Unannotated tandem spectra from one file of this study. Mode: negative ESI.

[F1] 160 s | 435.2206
(379.1592, 32)
(380.1612, 6)
(435.2213, 100)

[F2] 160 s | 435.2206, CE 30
(72.9912, 22)
(96.8566, 23)
(137.0216, 100)

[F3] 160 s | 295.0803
(295.0805, 100)

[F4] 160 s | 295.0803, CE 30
(149.0421, 100)
(163.0369, 49)

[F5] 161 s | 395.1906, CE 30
(349.1848, 100)

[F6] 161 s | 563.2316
(395.1909, 100)
(563.2322, 24)

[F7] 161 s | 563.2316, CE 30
(72.1868, 58)
(96.8593, 100)

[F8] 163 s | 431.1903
(421.1607, 6)
(422.1650, 1)
(423.1610, 3)
(424.1608, 1)
(431.1903, 100)

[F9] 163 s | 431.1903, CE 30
(153.0892, 47)
(385.1825, 100)

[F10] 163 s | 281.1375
(281.1375, 100)

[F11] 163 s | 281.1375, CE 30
(72.5764, 87)
(96.8565, 63)
(96.8633, 100)
(281.1375, 83)

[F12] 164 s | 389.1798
(389.1801, 100)

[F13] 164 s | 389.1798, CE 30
(59.0118, 45)
(72.1505, 28)
(72.1548, 43)
(96.8586, 84)
(389.1797, 100)

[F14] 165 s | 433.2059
(221.0432, 4)
(222.0459, 1)
(351.1277, 10)
(352.1304, 2)
(355.1018, 5)
(356.1057, 1)
(433.2061, 100)

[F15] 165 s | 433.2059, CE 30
(72.4523, 67)
(96.8585, 100)

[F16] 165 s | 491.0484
(351.1277, 10)
(433.2061, 100)
(434.2080, 16)
(491.0484, 28)

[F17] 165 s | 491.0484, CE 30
(96.8599, 71)
(283.0094, 100)

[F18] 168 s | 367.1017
(367.1019, 100)

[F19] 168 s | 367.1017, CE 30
(119.0475, 66)
(163.0365, 100)

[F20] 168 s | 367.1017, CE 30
(173.0423, 33)
(191.0539, 100)

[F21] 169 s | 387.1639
(353.1796, 14)
(354.1838, 2)
(387.1639, 100)

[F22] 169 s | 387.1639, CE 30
(387.1642, 100)

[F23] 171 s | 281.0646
(281.0647, 100)

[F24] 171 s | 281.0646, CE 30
(96.8598, 21)
(119.0473, 46)
(163.0373, 100)

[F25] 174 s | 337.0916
(337.0916, 100)

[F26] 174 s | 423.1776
(423.1781, 100)

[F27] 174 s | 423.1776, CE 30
(72.1594, 100)
(96.8573, 99)

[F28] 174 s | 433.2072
(295.0804, 2)
(433.2077, 100)

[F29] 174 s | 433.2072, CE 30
(225.1469, 100)
(433.2076, 95)

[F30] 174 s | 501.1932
(433.2077, 100)
(434.2093, 21)

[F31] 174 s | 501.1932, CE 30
(96.8599, 100)
(112.9825, 80)

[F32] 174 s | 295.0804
(295.0804, 100)

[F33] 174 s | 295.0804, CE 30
(72.4333, 72)
(96.8581, 71)
(163.0370, 100)

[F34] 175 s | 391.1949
(391.1949, 100)

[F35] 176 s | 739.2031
(739.2041, 100)

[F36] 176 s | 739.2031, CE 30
(72.1789, 69)
(96.8581, 100)

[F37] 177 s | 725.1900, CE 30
(72.3689, 72)
(96.8591, 100)

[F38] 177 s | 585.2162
(365.1801, 100)
(366.1835, 15)
(585.2175, 87)

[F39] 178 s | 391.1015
(295.0802, 12)
(296.0850, 2)
(391.1016, 100)

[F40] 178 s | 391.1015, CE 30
(96.8597, 16)
(229.0489, 100)
(391.1005, 19)

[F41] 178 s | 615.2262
(615.2271, 100)

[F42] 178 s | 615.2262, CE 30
(72.5766, 64)
(96.8593, 100)

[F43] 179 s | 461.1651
(461.1650, 100)

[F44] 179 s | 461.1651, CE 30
(415.1555, 100)

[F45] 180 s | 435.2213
(435.2220, 100)

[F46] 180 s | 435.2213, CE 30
(101.0216, 16)
(389.2153, 100)

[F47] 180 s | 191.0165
(191.0165, 100)

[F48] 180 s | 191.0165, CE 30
(85.0269, 11)
(87.0061, 15)
(87.9226, 12)
(96.8582, 13)
(102.9460, 100)
(111.0059, 53)
(146.8955, 10)
(146.9356, 23)
(162.8908, 10)

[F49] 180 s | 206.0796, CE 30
(58.0278, 17)
(70.0274, 7)
(91.0528, 8)
(96.8576, 10)
(96.8645, 5)
(147.0422, 28)
(164.0688, 100)
(206.0793, 27)

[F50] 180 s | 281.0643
(206.0796, 100)
(207.0830, 10)
(281.0643, 71)

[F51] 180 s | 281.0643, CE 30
(72.4492, 46)
(96.8619, 46)
(135.0271, 100)
(163.0373, 55)

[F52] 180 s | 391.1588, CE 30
(72.9937, 84)
(96.8622, 100)

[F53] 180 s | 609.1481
(206.0796, 2)
(281.0643, 1)
(607.1335, 2)
(609.1494, 100)

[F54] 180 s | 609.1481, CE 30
(72.6018, 46)
(96.8612, 100)

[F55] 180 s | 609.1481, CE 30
(72.4482, 75)
(96.8609, 100)

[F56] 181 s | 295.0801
(295.0802, 100)

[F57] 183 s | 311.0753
(311.0757, 100)

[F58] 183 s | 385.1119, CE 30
(96.8621, 55)
(267.0687, 100)
(385.1120, 62)

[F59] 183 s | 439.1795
(439.1795, 100)

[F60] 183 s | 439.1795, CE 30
(72.3872, 71)
(96.8581, 100)
